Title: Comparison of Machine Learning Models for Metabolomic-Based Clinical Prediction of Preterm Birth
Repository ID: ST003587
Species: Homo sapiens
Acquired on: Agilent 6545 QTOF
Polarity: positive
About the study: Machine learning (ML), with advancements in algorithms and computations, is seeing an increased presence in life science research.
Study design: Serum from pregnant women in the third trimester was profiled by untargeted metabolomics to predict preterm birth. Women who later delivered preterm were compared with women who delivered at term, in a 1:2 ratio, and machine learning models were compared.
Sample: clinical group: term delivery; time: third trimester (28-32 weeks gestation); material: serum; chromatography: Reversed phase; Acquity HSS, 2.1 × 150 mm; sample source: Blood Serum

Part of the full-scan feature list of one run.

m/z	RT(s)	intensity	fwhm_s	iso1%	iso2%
547.296	582	2.0e3	3	42	-
798.978	582	2.0e3	3	99	-
563.311	582	2.0e3	4	50	-
559.295	582	1.3e3	5	48	-
271.657	582	1.2e3	5	-	-
619.255	582	1.1e3	7	-	-
281.643	583	8.8e2	5	-	-
642.244	583	7.7e2	7	-	-
813.985	583	3.1e3	3	89	-
200.200	583	2.7e3	4	-	-
810.977	583	1.3e3	3	84	-
551.311	583	5.0e3	4	54	-
560.297	583	1.3e3	4	54	-
558.793	583	8.9e2	4	-	-
811.537	584	5.7e3	9	31	8
301.630	584	8.4e2	4	-	-
300.633	584	1.8e3	4	38	-
634.307	584	1.6e3	4	35	-
825.985	584	1.4e3	5	93	-
563.373	584	1.3e3	4	33	-
807.584	584	8.7e2	12	-	-
558.419	584	8.0e2	4	-	-
255.192	584	3.6e3	7	13	-
299.632	584	1.3e3	5	24	-
628.295	585	9.9e2	7	30	-
498.986	585	8.8e2	14	-	-
578.864	585	2.6e3	15	42	-
806.581	585	2.6e3	9	-	-
972.576	585	2.0e3	2	50	-
519.348	585	1.7e3	4	-	-
514.392	585	1.0e3	4	39	-
576.887	585	9.6e2	14	-	-
714.970	585	9.1e2	12	76	-
717.448	585	9.1e2	12	39	-
475.322	585	2.4e3	4	30	-
448.289	585	1.7e3	4	30	-
573.407	585	1.2e3	12	56	-
406.271	585	1.1e3	13	-	-
996.575	585	8.2e2	3	50	-
414.785	586	4.8e3	11	40	-
470.367	586	1.5e3	4	32	-
431.296	586	4.3e3	4	19	-
554.373	586	3.5e3	12	-	-
485.962	586	1.0e3	10	85	-
556.851	586	4.0e3	12	39	-
140.068	586	3.6e3	5	-	-
567.367	586	9.6e2	2	-	-
382.315	586	8.8e2	4	-	-
338.289	586	8.7e2	4	-	-
551.895	586	8.5e2	11	45	-
219.195	587	4.3e3	4	12	-
389.228	587	3.3e3	5	21	13
236.221	587	1.6e3	4	-	-
426.341	587	1.1e3	4	34	-
528.409	587	3.7e3	9	29	-
551.393	587	1.5e3	11	26	-
379.171	587	8.1e2	8	-	-
511.250	588	5.3e3	6	28	5
307.166	588	2.6e3	4	23	-
484.645	588	7.9e2	10	-	-
113.963	588	8.3e2	20	-	-
692.957	588	1.3e3	12	77	-
363.176	588	1.3e3	5	-	-
695.936	588	1.0e3	13	-	-
372.345	588	9.7e2	6	-	-
149.023	588	9.1e2	5	-	-
314.340	589	1.5e3	13	-	-
523.846	589	9.2e2	13	-	-
471.621	589	8.4e2	11	-	-
454.290	589	1.5e3	4	-	-
695.435	589	1.4e3	13	-	-
469.635	589	1.2e3	11	-	-
471.287	590	1.2e3	12	-	-
529.381	590	1.8e3	12	58	-
279.194	590	4.8e3	3	18	-
437.193	590	2.2e3	5	24	-
202.590	590	1.4e3	4	35	-
469.969	590	7.9e2	10	70	-
391.163	591	1.8e3	4	23	-
454.959	591	8.4e2	13	-	-
315.231	591	7.9e2	4	-	-
453.280	591	7.7e2	6	-	-
532.360	591	4.4e3	12	-	-
762.555	591	3.5e3	10	37	11
384.259	591	8.2e2	12	-	-
549.336	591	7.8e2	14	-	-
392.772	591	2.3e3	10	49	-
379.207	592	1.8e3	4	26	-
508.336	592	1.3e3	5	29	-
311.196	592	1.3e3	4	-	-
673.422	592	2.1e3	13	-	-
673.924	593	1.7e3	13	44	-
381.223	593	1.3e3	5	-	-
270.315	593	1.0e3	13	-	-
586.307	593	8.3e2	4	-	-
670.944	594	2.2e3	13	68	-
501.332	594	1.5e3	13	-	-
297.146	594	1.1e3	4	-	-
580.290	594	9.3e2	4	-	-
339.213	594	5.3e3	3	16	-
507.367	594	2.0e3	12	23	-
271.187	594	1.4e3	4	-	-
649.433	594	2.3e3	13	-	-
547.684	595	7.6e2	16	-	-
456.611	595	1.4e3	10	50	-
501.833	595	9.6e2	12	-	-
648.931	595	3.3e3	12	-	-
507.869	595	1.1e3	13	-	-
373.738	595	8.2e2	11	-	-
510.347	596	5.0e3	13	32	-
365.192	596	7.5e2	4	-	-
373.237	596	2.4e3	9	-	-
652.412	596	1.0e3	14	-	-
498.854	597	9.3e2	11	-	-
142.976	597	7.7e2	19	-	-
138.980	597	7.5e2	21	-	-
568.335	597	1.5e3	4	34	-
718.529	597	4.4e3	10	33	9
651.409	597	3.5e3	13	71	-
546.354	597	3.5e3	4	33	-
484.382	597	2.0e3	8	30	-
292.654	597	9.4e2	4	-	-
441.936	597	8.7e2	12	-	-
315.193	597	8.0e2	5	-	-
317.207	598	8.7e2	8	-	-
185.588	598	1.4e3	3	-	-
533.008	598	1.1e3	12	-	-
161.096	598	1.0e3	4	-	-
629.396	599	5.2e3	11	-	-
570.354	599	2.4e3	4	28	-
249.182	599	1.1e3	17	-	-
101.950	599	1.0e3	18	-	-
624.440	599	9.7e2	13	-	-
649.934	599	9.5e2	12	-	-
534.660	599	9.5e2	12	89	-
592.336	599	8.3e2	4	38	-
646.453	599	8.0e2	14	-	-
451.265	599	7.5e2	4	-	-
299.160	599	7.4e2	4	-	-
491.313	599	2.3e3	11	-	-
370.257	599	1.2e3	4	27	-
626.918	599	4.8e3	11	63	-
485.354	599	2.1e3	11	-	-
629.898	600	3.3e3	11	14	-
519.985	600	1.2e3	11	-	-
269.208	600	1.5e3	7	-	-
627.921	600	1.1e3	11	-	-
957.630	600	9.2e2	14	-	-
488.334	601	5.2e3	11	-	-
437.210	601	1.4e3	4	20	-
479.820	601	8.3e2	14	-	-
630.399	601	1.4e3	12	-	-
423.197	601	1.3e3	10	-	-
518.668	601	1.2e3	8	-	-
485.856	601	1.1e3	11	-	-
476.841	601	7.8e2	13	-	-
476.273	601	3.1e3	4	25	-
246.623	601	1.9e3	4	26	-
331.187	602	2.2e3	7	22	-
157.083	602	1.2e3	18	-	-
505.310	602	1.6e3	8	-	-
608.386	602	1.5e3	14	-	-
495.292	602	1.2e3	4	41	-
605.908	603	1.3e3	13	-	-
327.193	603	8.0e2	7	-	-
674.503	603	4.3e3	10	32	-
602.427	603	1.2e3	14	-	-
517.338	603	8.8e2	6	-	-
463.842	603	8.8e2	12	-	-
605.407	603	3.7e3	13	14	-
479.319	603	1.6e3	12	24	-
505.644	603	1.1e3	7	-	-
329.207	604	2.8e3	3	21	-
523.249	604	1.8e3	9	29	-
503.657	604	1.5e3	13	67	-
359.218	604	1.2e3	3	-	-
140.068	604	3.8e3	2	-	-
457.305	604	1.6e3	13	-	-
462.305	604	8.0e2	8	-	-
331.223	604	7.6e2	4	-	-
604.905	604	5.7e3	13	-	-
467.260	604	5.3e3	6	20	-
602.929	604	8.7e2	14	49	-
603.297	605	2.1e3	6	29	-
534.292	605	1.8e3	5	42	24
908.649	605	1.3e3	8	-	-
596.389	605	1.2e3	13	31	-
618.245	605	9.8e2	7	-	-
654.295	605	9.5e2	6	-	-
459.246	605	9.2e2	5	-	-
743.991	605	8.2e2	10	75	-
597.279	605	8.1e2	6	-	-
580.290	606	2.5e3	6	32	-
524.298	606	2.2e3	4	56	-
296.145	606	1.7e3	5	-	-
463.341	606	1.7e3	16	-	-
298.144	606	1.7e3	6	36	-
523.297	606	1.5e3	4	40	-
295.643	606	1.4e3	6	-	-
799.979	606	1.2e3	3	77	-
